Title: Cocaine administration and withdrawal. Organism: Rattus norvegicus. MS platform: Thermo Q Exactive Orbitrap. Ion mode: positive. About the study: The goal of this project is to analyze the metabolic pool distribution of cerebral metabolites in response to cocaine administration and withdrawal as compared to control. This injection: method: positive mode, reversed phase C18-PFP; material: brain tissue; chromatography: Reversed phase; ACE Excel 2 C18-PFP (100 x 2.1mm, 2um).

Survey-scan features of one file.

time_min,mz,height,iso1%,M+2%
2.92,645.3,6.4e4,-,-
2.92,499.7,5.9e4,-,-
2.92,854.9,5.7e4,-,-
2.92,853.9,5.2e4,-,-
2.92,529.1,5.2e4,-,-
2.92,715.6,5.2e4,-,-
2.92,832.3,5.1e4,66,-
2.92,700.3,4.9e4,-,-
2.92,500.5,4.6e4,-,-
2.92,841.1,4.1e4,-,-
2.92,598.0,3.9e4,-,-
2.92,674.0,3.8e4,-,-
2.92,825.5,3.4e4,-,-
2.92,940.3,3.3e4,-,-
2.92,755.6,7.6e4,-,-
2.92,809.8,7.1e4,-,-
2.92,687.7,6.7e4,-,-
2.92,668.1,4.9e4,-,-
2.92,983.5,4.9e4,-,-
2.92,837.7,4.3e4,-,-
2.92,871.5,4.1e4,-,-
2.92,775.7,4.0e4,-,-
2.92,373.1,3.9e4,-,-
2.92,941.2,3.5e4,-,-
2.92,985.7,3.3e4,-,-
2.92,778.1,3.3e4,-,-
2.93,468.6,1.2e5,-,-
2.93,820.6,1.1e5,-,-
2.93,596.5,1.0e5,51,-
2.93,833.7,9.6e4,69,-
2.93,617.2,8.0e4,-,-
2.93,827.5,5.8e4,-,-
2.93,494.2,4.6e4,-,-
2.93,509.9,4.5e4,-,-
2.93,695.2,4.3e4,-,-
2.93,741.7,4.1e4,-,-
2.93,940.7,3.6e4,-,-
2.93,802.0,3.6e4,-,-
2.93,766.4,3.5e4,-,-
2.93,768.1,3.5e4,-,-
2.94,831.6,1.4e5,-,-
2.94,617.7,8.7e4,-,-
2.94,821.2,7.9e4,-,-
2.94,824.4,7.6e4,-,-
2.94,823.5,7.3e4,-,-
2.94,876.0,6.1e4,-,-
2.94,453.9,3.8e4,-,-
2.94,631.3,3.7e4,-,-
2.94,609.3,3.4e4,-,-
2.94,727.2,1.4e5,-,-
2.94,715.1,7.9e4,-,-
2.94,894.1,7.8e4,61,-
2.94,858.8,7.7e4,-,-
2.94,919.1,7.6e4,-,-
2.94,866.2,7.5e4,-,-
2.94,945.8,6.1e4,-,-
2.94,477.8,6.0e4,-,-
2.94,842.8,6.0e4,-,-
2.94,992.6,5.7e4,-,-
2.94,848.4,5.6e4,79,-
2.94,947.8,5.4e4,-,-
2.94,898.9,5.2e4,-,-
2.94,892.2,5.2e4,-,-
2.94,829.1,4.5e4,-,-
2.94,860.5,4.4e4,-,-
2.94,908.7,4.3e4,-,-
2.94,577.4,4.2e4,-,-
2.94,956.8,4.2e4,-,-
2.94,301.3,4.0e4,-,-
2.94,998.8,3.9e4,-,-
2.94,975.3,3.6e4,-,-
2.94,769.3,3.3e4,-,-
2.95,727.0,1.1e5,-,-
2.95,486.7,1.0e5,-,-
2.95,300.3,9.4e4,-,-
2.95,866.9,9.1e4,-,-
2.95,677.0,8.2e4,-,-
2.95,882.5,5.8e4,-,-
2.95,748.3,5.5e4,-,-
2.95,689.6,4.1e4,-,-
2.95,389.7,4.0e4,-,-
2.96,197.1,1.5e5,-,-
2.96,440.9,1.4e5,-,-
2.96,918.6,1.4e5,-,-
2.96,439.8,1.3e5,-,-
2.96,438.7,1.2e5,-,-
2.96,441.9,1.0e5,-,-
2.96,490.5,8.8e4,-,-
2.96,920.0,8.6e4,-,-
2.96,984.7,7.4e4,-,-
2.96,924.9,6.9e4,-,-
2.96,487.9,6.5e4,-,-
2.96,962.6,6.4e4,65,-
2.96,906.8,5.9e4,-,-
2.96,914.4,5.6e4,-,-
2.96,442.9,5.4e4,-,-
2.96,897.0,5.3e4,73,-
2.96,905.7,5.3e4,-,-
2.96,779.7,4.8e4,-,-
2.96,807.0,4.6e4,82,-
